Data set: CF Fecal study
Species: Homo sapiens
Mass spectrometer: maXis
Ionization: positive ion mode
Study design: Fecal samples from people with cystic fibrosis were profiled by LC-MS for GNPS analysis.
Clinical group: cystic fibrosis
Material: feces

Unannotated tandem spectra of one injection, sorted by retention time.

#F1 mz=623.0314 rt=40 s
623.0305,1.00
540.0070,0.66
477.9886,0.39
331.9525,0.39
558.0126,0.38
455.9888,0.36
541.0055,0.34
415.9662,0.32
393.9694,0.31
351.9643,0.31
475.9925,0.29
289.9468,0.26
413.9789,0.25
494.0005,0.24
294.0807,0.22
456.9870,0.19
395.9692,0.18
248.9834,0.16
478.9720,0.16
334.9298,0.15

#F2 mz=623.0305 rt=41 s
540.0020,1.00
455.9801,0.51
623.0342,0.47
331.9514,0.46
393.9677,0.34
287.9491,0.33
274.9326,0.27
351.9523,0.27
204.9719,0.26
558.0182,0.24
289.9434,0.22
477.9925,0.22
291.9422,0.21
413.9766,0.21
559.0140,0.20
414.9673,0.18
415.9687,0.18
541.0110,0.17
266.9337,0.17
290.9289,0.17
275.1269,0.17
353.9559,0.16

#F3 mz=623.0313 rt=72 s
623.0309,1.00
540.0018,0.52
455.9916,0.46
336.9528,0.33
393.9674,0.32
477.9881,0.32
351.9588,0.31
289.9359,0.30
287.9419,0.29
413.9883,0.29
558.0176,0.28
353.9660,0.26
475.9951,0.24
291.9399,0.23
541.0222,0.22
205.1004,0.22
125.9884,0.21
290.9236,0.20
373.9592,0.18
331.9520,0.16
395.9628,0.15
146.0557,0.13

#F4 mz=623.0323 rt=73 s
393.9680,1.00
623.0304,0.76
540.0063,0.69
455.9841,0.66
558.0121,0.56
477.9891,0.48
476.0025,0.35
311.9500,0.30
353.9597,0.30
413.9786,0.30
188.0706,0.29
331.9543,0.29
457.9872,0.27
415.9720,0.24
309.9504,0.22
288.9294,0.22
251.9244,0.20
290.9252,0.19

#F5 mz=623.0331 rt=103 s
623.0275,1.00
540.0069,0.77
558.0172,0.66
393.9717,0.37
455.9831,0.36
331.9509,0.32
413.9775,0.32
475.9902,0.30
289.9416,0.25
274.9313,0.23
267.9446,0.23
415.9742,0.22
329.9523,0.21
309.9561,0.20
351.9514,0.20
477.9876,0.19
373.9644,0.16
541.0051,0.15
335.9528,0.15
247.9983,0.14
352.9422,0.14

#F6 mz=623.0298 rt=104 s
540.0042,1.00
623.0300,0.93
413.9779,0.58
351.9579,0.57
455.9832,0.54
475.9911,0.45
558.0114,0.43
477.9879,0.39
331.9510,0.36
393.9685,0.34
415.9730,0.33
312.9485,0.31
289.9403,0.23
349.9679,0.22
395.9612,0.19
478.9932,0.19
329.9664,0.18
541.0123,0.18
245.9348,0.16
392.9691,0.16

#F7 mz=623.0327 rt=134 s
623.0330,1.00
477.9889,0.57
455.9859,0.49
351.9572,0.43
475.9881,0.34
289.9390,0.29
540.0049,0.26
243.9411,0.25
204.9705,0.22
558.0263,0.22
245.9381,0.22
415.9726,0.19
333.9461,0.17
393.9692,0.16
248.9773,0.16
291.9379,0.16
269.9946,0.15
350.9408,0.15

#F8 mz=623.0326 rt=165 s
623.0309,1.00
540.0046,0.74
477.9898,0.71
393.9657,0.47
413.9746,0.42
558.0169,0.42
311.9503,0.42
415.9779,0.37
289.9449,0.33
455.9808,0.32
269.9388,0.31
373.9691,0.27
394.9767,0.25
291.9431,0.23
225.9221,0.22
331.9503,0.20
288.9306,0.19
292.9112,0.19

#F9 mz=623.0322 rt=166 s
623.0304,1.00
393.9680,0.72
540.0034,0.63
477.9922,0.54
331.9501,0.45
558.0117,0.31
413.9769,0.29
475.9929,0.27
267.9377,0.26
353.9579,0.24
371.9705,0.23
455.9847,0.21
352.9434,0.20
373.9672,0.15
307.1276,0.15
333.9523,0.14

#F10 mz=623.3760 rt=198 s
397.2085,1.00
623.3756,0.59
203.1006,0.42
300.1526,0.39
540.0113,0.29
413.9788,0.27
393.9676,0.25
214.1512,0.18
211.1042,0.16
289.9381,0.16
558.0208,0.16
158.0929,0.16
204.0872,0.15
147.0745,0.15
351.9516,0.15
421.2676,0.14
477.9893,0.14
333.9457,0.13
398.2135,0.13
415.9699,0.12
331.9569,0.12
199.1763,0.11

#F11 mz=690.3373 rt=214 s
213.1237,1.00
690.3348,0.22
203.0847,0.11
214.1251,0.11
116.0717,0.08
245.0970,0.07
228.1339,0.06
414.2035,0.06
248.0989,0.06
326.2016,0.05
528.2749,0.05
478.2241,0.05
529.2788,0.04
570.3069,0.04
175.0938,0.04
217.0955,0.04
347.1239,0.04
301.1209,0.04
213.0880,0.04
330.1808,0.04

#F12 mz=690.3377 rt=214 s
213.1231,1.00
214.1262,0.13
690.3373,0.10
116.0685,0.08
248.0924,0.08
146.0630,0.07
245.0955,0.07
478.2193,0.07
688.2792,0.06
301.1216,0.06
329.1141,0.06
654.3171,0.06
345.1415,0.06
326.2106,0.05
327.2105,0.04
215.1255,0.04

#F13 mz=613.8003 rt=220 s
260.1574,1.00
466.2698,0.85
387.2261,0.83
280.1670,0.82
185.0967,0.71
353.1805,0.66
157.0965,0.64
508.2857,0.63
147.0746,0.57
225.1207,0.55
187.1061,0.54
226.1529,0.53
166.0861,0.52
613.8027,0.52
520.2709,0.50
215.1051,0.46
611.3351,0.45
610.3746,0.38
167.0812,0.37
298.1732,0.36
388.2196,0.35

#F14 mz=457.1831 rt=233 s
332.0984,1.00
314.0868,0.31
164.0698,0.17
136.0731,0.14
333.1016,0.10
271.0807,0.09
228.0748,0.08
457.1822,0.06
229.0724,0.06
315.0933,0.05
169.0341,0.04
200.0861,0.04
297.0715,0.04
223.1523,0.04
272.0813,0.04
138.0910,0.03
263.1383,0.03
286.0891,0.03

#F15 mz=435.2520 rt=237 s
435.2529,1.00
177.1126,0.11
133.0848,0.09
221.1397,0.09
155.0977,0.07
255.1587,0.07
153.1308,0.06
144.1010,0.06
171.1370,0.05
232.1293,0.03
130.0840,0.03
112.0836,0.03
279.1691,0.02
162.1108,0.02
154.1324,0.02
348.2183,0.02
97.0649,0.02
156.1037,0.02
146.0899,0.02
164.1109,0.02
124.0845,0.02
199.1282,0.02

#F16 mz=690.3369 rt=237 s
213.1227,1.00
690.3329,0.18
478.2196,0.11
214.1263,0.10
175.0894,0.08
248.0925,0.06
245.0940,0.06
570.2904,0.06
301.1191,0.06
529.2845,0.04
528.2866,0.04
326.2008,0.04
329.1180,0.04
672.3279,0.04
654.3134,0.04
146.0641,0.03
203.0858,0.03
246.0956,0.03

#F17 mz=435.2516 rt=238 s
435.2516,1.00
133.0866,0.17
221.1365,0.12
399.2493,0.10
255.1575,0.09
144.1009,0.08
230.1447,0.08
153.1279,0.07
212.1260,0.07
400.2598,0.07
177.1111,0.07
159.0941,0.07
130.0877,0.06
207.1149,0.06
155.0973,0.06
164.1014,0.06
199.1188,0.05
154.1324,0.05
433.2345,0.05
371.2298,0.05

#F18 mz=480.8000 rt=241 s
479.2773,1.00
177.1118,0.43
281.1750,0.24
221.1408,0.22
199.1232,0.14
133.0853,0.12
137.1330,0.12
243.1529,0.11
210.1140,0.10
166.0898,0.10
171.1183,0.09
145.0504,0.08
197.1491,0.08
265.1624,0.07
282.1783,0.07
179.1413,0.07
252.1612,0.06
230.1580,0.06
337.2745,0.06
132.0998,0.05
472.7964,0.05
155.1002,0.05

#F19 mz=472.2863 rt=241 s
229.1547,1.00
120.0801,0.22
230.1570,0.09
177.1106,0.08
219.1491,0.07
247.1433,0.06
133.0864,0.04
155.1007,0.04
376.2190,0.03
183.1495,0.03

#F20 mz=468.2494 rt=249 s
468.2475,1.00
344.1726,0.91
285.1594,0.74
345.1740,0.30
343.1657,0.24
271.1433,0.19
466.2267,0.14
344.2196,0.13
283.1447,0.12
225.1380,0.10
211.1194,0.09
120.0801,0.09
286.1638,0.09
180.1012,0.08
132.0780,0.07
212.1272,0.07
270.1325,0.07
229.1544,0.06
166.0838,0.06
272.1480,0.06
299.1807,0.06
110.0690,0.05

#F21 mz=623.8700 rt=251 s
622.0278,1.00
623.8694,0.13
540.0031,0.11
133.0845,0.10
199.1223,0.09
177.1105,0.07
613.8829,0.07
621.3925,0.06
393.9728,0.05
615.3517,0.05
621.8967,0.05
155.0943,0.05
475.9876,0.05
229.1596,0.04
612.8619,0.04
265.1642,0.04
415.9619,0.04
274.9379,0.04
167.9958,0.04
217.1325,0.04
307.1165,0.04
558.0235,0.03

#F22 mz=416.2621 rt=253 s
416.2620,1.00
133.0869,0.14
149.1299,0.13
177.1115,0.12
159.1195,0.09
178.1306,0.07
135.1166,0.06
195.1390,0.06
113.0595,0.06
107.0848,0.06
145.1025,0.05
168.1024,0.05
166.0880,0.04
146.0924,0.04
117.0757,0.04
187.1466,0.04
289.1187,0.04
361.1766,0.04
144.1026,0.04

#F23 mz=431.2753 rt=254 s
431.2763,1.00
177.1087,0.13
199.1273,0.11
149.0990,0.10
239.1750,0.09
124.0824,0.09
156.0771,0.09
180.0968,0.08
413.2682,0.07
102.0656,0.07
275.2035,0.07
287.1328,0.06
155.0988,0.06
159.0917,0.06
429.2831,0.05
131.0719,0.05
313.2131,0.05

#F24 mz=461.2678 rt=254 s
461.2671,1.00
177.1131,0.27
133.0841,0.21
144.0776,0.18
199.1203,0.16
124.0783,0.13
221.1364,0.11
188.1020,0.10
164.1009,0.10
271.2095,0.09
210.1154,0.09
427.1685,0.07
166.0911,0.06
458.3142,0.06
159.1223,0.06
187.1423,0.06
374.2711,0.05
444.2393,0.05
179.1431,0.05

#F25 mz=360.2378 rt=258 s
360.2372,1.00
203.1283,0.16
185.1157,0.15
287.1472,0.13
121.0994,0.09
144.0790,0.09
139.1114,0.08
288.1495,0.05
358.1971,0.05
215.1180,0.05
241.1437,0.04
230.1214,0.04
269.1421,0.04
132.0125,0.04
205.1574,0.03
129.0719,0.03
131.0836,0.03
217.1449,0.03
358.2591,0.03
204.1286,0.03
307.1938,0.03

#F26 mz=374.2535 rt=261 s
374.2522,1.00
337.2555,0.10
315.1812,0.09
297.1677,0.08
133.0978,0.06
231.1580,0.06
227.1716,0.05
119.0883,0.05
218.0749,0.05
131.0859,0.04
269.1736,0.04
355.2660,0.04
109.1015,0.03
366.7206,0.03
149.1346,0.03
213.1502,0.03
372.2380,0.03

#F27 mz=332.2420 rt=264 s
332.2422,1.00
144.1006,0.07
297.2717,0.06
255.1614,0.05
301.1554,0.05
239.1133,0.05
162.1092,0.05
137.1281,0.05
273.1667,0.04
145.0488,0.04
265.2522,0.04
135.1187,0.04
247.2381,0.04
241.1306,0.03
272.2010,0.03
213.1345,0.03
91.0533,0.03
299.1368,0.03
318.0397,0.03

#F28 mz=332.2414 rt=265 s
332.2429,1.00
265.2518,0.13
297.2760,0.12
273.1656,0.11
255.1511,0.07
255.2014,0.07
330.2120,0.07
298.1494,0.06
144.1031,0.05
145.1026,0.05

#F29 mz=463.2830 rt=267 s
463.2825,1.00
171.1154,0.07
181.1596,0.07
144.0993,0.07
182.1592,0.06
199.1706,0.06
394.3078,0.06
200.1738,0.05
124.0766,0.05
133.0867,0.05
373.2662,0.05
131.0890,0.05
283.1859,0.04
395.3117,0.04
143.0872,0.04
284.1915,0.04
145.0988,0.04
146.0965,0.04
444.2803,0.03
299.1494,0.03
337.2506,0.03
157.1016,0.03

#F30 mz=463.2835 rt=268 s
463.2814,1.00
130.0859,0.13
162.1116,0.12
283.1888,0.11
199.1514,0.11
185.1306,0.11
444.2766,0.10
356.2595,0.09
316.1700,0.09
181.1578,0.08
166.0880,0.08
121.0990,0.08
394.3069,0.08
161.1307,0.07
365.2858,0.07
297.1204,0.07
105.0700,0.06
332.1726,0.05
145.1006,0.05
426.3033,0.05
121.0659,0.05
411.2724,0.05

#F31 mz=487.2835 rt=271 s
487.2836,1.00
107.0840,0.13
144.1037,0.11
378.2865,0.07
197.1346,0.07
431.3145,0.06
171.1179,0.06
430.2996,0.06
229.1565,0.06
467.3403,0.06
413.3100,0.05
293.2263,0.05
199.1495,0.04
183.1192,0.04
359.1649,0.04
121.1040,0.04
133.0820,0.04
163.1402,0.04
166.0939,0.04
157.0480,0.04
157.0959,0.04
209.0792,0.04

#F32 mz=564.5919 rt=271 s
133.0862,1.00
177.1117,0.81
221.1384,0.61
155.0975,0.37
199.1257,0.29
102.0665,0.27
124.0805,0.25
146.0941,0.20
243.1490,0.20
168.1087,0.18
134.0878,0.18
166.0902,0.17
219.1191,0.17
265.1623,0.16
144.0776,0.15
188.1024,0.14
309.1884,0.13
241.8170,0.12
190.1197,0.11
232.1288,0.11
111.0694,0.11
463.2433,0.11

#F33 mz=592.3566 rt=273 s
133.0858,1.00
177.1117,0.97
221.1371,0.59
155.0973,0.42
146.0932,0.30
190.1197,0.26
199.1245,0.26
243.1510,0.24
102.0661,0.21
124.0805,0.21
168.1081,0.17
265.1661,0.17
134.0884,0.12
166.0892,0.12
178.1163,0.11
89.0605,0.10
287.1723,0.10
210.1165,0.10
525.2897,0.10
371.2322,0.10
271.1647,0.09
175.0948,0.09

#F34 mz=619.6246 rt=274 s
133.0852,1.00
177.1116,0.88
221.1375,0.61
199.1244,0.40
243.1501,0.37
210.1168,0.36
146.0935,0.29
265.1666,0.29
124.0803,0.24
102.0671,0.22
175.0949,0.22
155.0975,0.18
300.1907,0.17
144.0765,0.16
371.2260,0.16
117.0924,0.15
166.0901,0.15
309.1881,0.15
287.1778,0.14
190.1172,0.13
178.1141,0.13
131.0708,0.13

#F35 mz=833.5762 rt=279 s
355.2632,1.00
373.2732,0.35
356.2654,0.20
426.3206,0.17
371.2577,0.17
389.2684,0.15
353.2480,0.10
374.2770,0.08
817.5815,0.06
391.2831,0.06
369.2429,0.06
427.3239,0.06
337.2523,0.05
818.5828,0.05
833.5740,0.05
390.2720,0.05
372.2618,0.05
245.1535,0.04
357.2679,0.04

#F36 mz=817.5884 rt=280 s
355.2661,1.00
373.2765,0.88
356.2685,0.68
391.2860,0.48
374.2783,0.44
817.5849,0.27
337.2538,0.24
799.5743,0.18
392.2885,0.13
357.2704,0.09
800.5769,0.09
319.2425,0.09
213.1646,0.08
245.1537,0.07
781.5611,0.06
241.1951,0.06
375.2800,0.05
338.2562,0.05
259.1687,0.05
159.1167,0.04
207.1382,0.04
355.8856,0.04

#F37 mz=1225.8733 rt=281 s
373.2768,1.00
355.2666,0.90
817.5863,0.82
818.5894,0.64
374.2783,0.60
356.2677,0.55
391.2852,0.34
819.5897,0.22
799.5730,0.16
800.5764,0.10
337.2527,0.10
392.2873,0.08
375.2807,0.06
357.2701,0.05
355.8810,0.03
820.5894,0.03

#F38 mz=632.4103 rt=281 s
133.0854,1.00
355.2624,0.95
221.1379,0.86
177.1114,0.79
265.1629,0.59
155.0981,0.51
146.0940,0.49
199.1233,0.45
124.0800,0.38
102.0663,0.38
243.1528,0.32
632.4109,0.31
309.1902,0.31
168.1073,0.31
356.2632,0.25
144.0762,0.22
465.2510,0.21
113.0577,0.20
483.2674,0.19
373.2728,0.19
489.2996,0.18
447.2410,0.18

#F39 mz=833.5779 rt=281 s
355.2635,1.00
426.3210,0.37
133.0852,0.34
373.2733,0.31
177.1120,0.22
371.2568,0.20
356.2681,0.17
221.1370,0.15
199.1234,0.15
374.2749,0.14
389.2679,0.12
632.4120,0.12
391.2827,0.11
429.2588,0.11
424.3092,0.10
817.5846,0.10
632.9122,0.09
117.0901,0.09
243.1512,0.09
265.1634,0.08
337.2543,0.08
427.3231,0.08

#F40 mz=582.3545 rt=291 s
177.1127,1.00
133.0862,0.93
146.0935,0.50
199.1254,0.44
221.1395,0.44
124.0815,0.34
155.0996,0.34
102.0676,0.26
265.1660,0.21
243.1513,0.21
168.1066,0.19
190.1208,0.15
178.1146,0.12
188.1024,0.12
175.0959,0.11
309.1914,0.10
287.1768,0.10
210.1164,0.09
371.2296,0.09
166.0904,0.08
232.1269,0.08
212.1346,0.08

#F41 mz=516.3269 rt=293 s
516.3284,1.00
177.1140,0.16
146.0927,0.12
133.0875,0.12
102.0677,0.11
210.1166,0.10
130.0873,0.08
221.1374,0.07
144.0990,0.07
103.0407,0.07
243.1528,0.06
149.0945,0.06
155.0973,0.06
265.1625,0.06
483.3083,0.06
498.3286,0.05
497.2898,0.05
174.0724,0.04
188.1031,0.04
335.2342,0.04
327.1967,0.04
148.0901,0.03

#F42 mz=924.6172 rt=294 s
516.3296,1.00
517.3337,0.28
922.0087,0.16
373.2726,0.06
923.0157,0.05
518.3336,0.05
441.3110,0.04
495.3456,0.04
477.3509,0.04
502.3164,0.04
161.1317,0.03
494.3501,0.03

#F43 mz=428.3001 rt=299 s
428.3001,1.00
355.2654,0.10
249.1861,0.06
426.2945,0.05
213.1646,0.05
133.0994,0.05
197.1320,0.05
133.0643,0.04
143.0854,0.04
135.1151,0.04
281.1328,0.04
107.0853,0.04
351.2242,0.04
162.1116,0.04
137.0948,0.04
120.0818,0.03
294.2498,0.03

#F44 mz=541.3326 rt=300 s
541.3292,1.00
146.0928,0.16
522.3179,0.14
221.1373,0.13
504.3191,0.13
199.1350,0.12
162.1124,0.12
188.1042,0.12
133.0855,0.11
168.1053,0.09
102.0662,0.09
502.3305,0.08
214.1650,0.08
125.0952,0.08
349.1467,0.08
177.1132,0.07
437.2405,0.06
163.1175,0.06
111.0725,0.06
471.3409,0.06
144.0772,0.06
183.0583,0.06

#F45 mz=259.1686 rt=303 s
162.1120,1.00
244.1536,0.36
144.1005,0.34
230.1364,0.29
127.0204,0.25
256.1539,0.20
145.1053,0.20
227.1822,0.18
95.0844,0.16
215.1445,0.15
185.0792,0.13
251.1563,0.12
145.0697,0.12
169.1051,0.12
259.1679,0.11

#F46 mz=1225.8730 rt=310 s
373.2774,1.00
817.5859,1.00
355.2671,0.94
818.5895,0.93
374.2795,0.89
356.2680,0.77
819.5917,0.52
391.2846,0.25
375.2807,0.17
337.2526,0.09
799.5717,0.09
820.5910,0.09
357.2699,0.08
373.9102,0.07
392.2884,0.06
800.5760,0.05
355.8814,0.04
781.5607,0.03

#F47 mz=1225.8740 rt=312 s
817.5854,1.00
373.2768,0.97
355.2668,0.91
818.5891,0.88
374.2794,0.86
356.2678,0.75
819.5905,0.51
391.2849,0.24
375.2800,0.15
799.5707,0.09
357.2691,0.08
337.2534,0.08
820.5927,0.07
373.9096,0.07
392.2873,0.06
800.5754,0.05
355.8813,0.04
781.5612,0.03

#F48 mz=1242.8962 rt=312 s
373.2747,1.00
426.3220,0.75
834.6104,0.62
355.2637,0.39
835.6138,0.34
817.5831,0.23
374.2772,0.21
427.3248,0.18
818.5884,0.12
391.2844,0.11
431.2761,0.11
356.2664,0.10
836.6147,0.08
839.5646,0.05
819.5894,0.03
799.5710,0.03
392.2870,0.03
375.2798,0.03

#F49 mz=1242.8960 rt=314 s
373.2742,1.00
426.3207,0.77
834.6094,0.59
355.2624,0.41
835.6116,0.37
374.2771,0.24
427.3252,0.22
817.5840,0.21
391.2832,0.18
818.5829,0.16
836.6147,0.10
431.2780,0.10
356.2659,0.09
839.5598,0.07
392.2866,0.06
819.5831,0.06
375.2779,0.05
840.5773,0.04
799.5684,0.04
428.3236,0.03
432.2792,0.03

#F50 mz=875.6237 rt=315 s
470.3826,1.00
381.3145,0.78
399.3266,0.75
355.2617,0.57
861.6427,0.42
417.3341,0.39
413.3030,0.37
373.2737,0.32
431.3143,0.30
356.2642,0.20
471.3845,0.17
414.3051,0.16
400.3259,0.15
432.3188,0.13
426.3193,0.13
875.6207,0.12
382.3187,0.10
862.6420,0.10
873.6015,0.09
199.1485,0.08
469.1783,0.08
213.1580,0.08

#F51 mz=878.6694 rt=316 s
470.3837,1.00
381.3153,0.87
399.3246,0.61
417.3347,0.42
355.2620,0.39
471.3836,0.36
861.6399,0.30
382.3175,0.28
475.3419,0.21
400.3267,0.18
862.6483,0.16
343.2626,0.15
453.3550,0.14
878.6792,0.14
426.3219,0.13
418.3362,0.11
363.3026,0.10
373.2738,0.10
431.2864,0.08
374.2777,0.08
435.3386,0.08
213.1590,0.07

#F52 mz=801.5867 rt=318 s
355.2628,1.00
373.2734,0.75
356.2649,0.29
374.2766,0.16
391.2837,0.11
357.2808,0.08
345.2180,0.08
337.2511,0.07
408.2653,0.06
245.1516,0.06
538.5278,0.06
259.1662,0.06
161.1307,0.06
392.2879,0.06
185.0955,0.05
209.1321,0.05
227.1392,0.05
325.2521,0.05
207.1350,0.05
145.1011,0.05
344.2720,0.05
355.1224,0.05

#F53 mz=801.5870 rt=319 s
355.2628,1.00
373.2730,0.84
357.2773,0.46
356.2673,0.31
410.3258,0.22
374.2757,0.20
391.2823,0.18
358.2812,0.12
411.3281,0.07
449.2533,0.06
245.1511,0.06
259.1675,0.05
375.2859,0.05
392.2860,0.05
801.5912,0.05
159.1174,0.05
431.2440,0.04
337.2522,0.04
147.1150,0.04
215.1793,0.03
359.2859,0.03
161.1329,0.03

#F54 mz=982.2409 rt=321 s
357.2782,1.00
358.2827,0.25
375.2899,0.13
749.5672,0.08
359.2854,0.07
785.5938,0.07
786.5999,0.05
339.2678,0.05
376.2919,0.04
767.5811,0.04
195.1353,0.03
768.5845,0.03

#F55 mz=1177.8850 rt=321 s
357.2790,1.00
358.2823,0.25
375.2889,0.17
785.5889,0.09
749.5721,0.08
767.5771,0.08
339.2689,0.06
786.5961,0.06
750.5687,0.05
376.2922,0.05
768.5811,0.04
359.2841,0.04

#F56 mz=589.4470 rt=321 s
357.2780,1.00
358.2800,0.30
189.1611,0.12
175.1477,0.10
301.1546,0.09
376.2932,0.09
275.1983,0.09
359.2848,0.08
180.0994,0.08
181.1154,0.07
339.2689,0.07
247.1670,0.07
375.2880,0.07
229.1942,0.06
261.1853,0.06
321.2603,0.06
195.1371,0.06
340.2729,0.05
221.1378,0.05
571.3167,0.05
144.1010,0.04
241.1930,0.04

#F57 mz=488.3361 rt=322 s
162.1118,1.00
485.2666,0.17
163.1155,0.14
488.3359,0.14
486.2695,0.14
426.1925,0.07
205.1574,0.06
427.1971,0.06
407.3305,0.06
189.1620,0.06
453.3364,0.05
119.0839,0.04
425.3383,0.04
164.1146,0.03
201.1646,0.03
443.3492,0.03
324.1623,0.03

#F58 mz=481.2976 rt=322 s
162.1122,1.00
426.1930,0.17
463.2919,0.06
163.1109,0.05
103.0388,0.05
102.0969,0.04
413.3015,0.04
383.3311,0.04
401.3483,0.03
105.0709,0.03
465.2925,0.03
185.1304,0.03
190.0200,0.03
161.1353,0.03
369.2075,0.03

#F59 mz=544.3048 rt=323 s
162.1121,1.00
544.3036,0.21
163.1147,0.09
485.2307,0.06
341.1892,0.04

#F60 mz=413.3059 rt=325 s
413.3061,1.00
144.1027,0.08
411.2885,0.07
162.1117,0.06
155.0076,0.06
109.1006,0.06
410.2862,0.05
204.1327,0.05
95.0858,0.04
129.1008,0.04
147.1150,0.04
145.0469,0.04
133.1003,0.04
143.0856,0.04
239.1785,0.04
121.1011,0.04
93.0685,0.04
191.1762,0.04
159.1153,0.04
213.1622,0.04
187.1049,0.04
145.1009,0.03
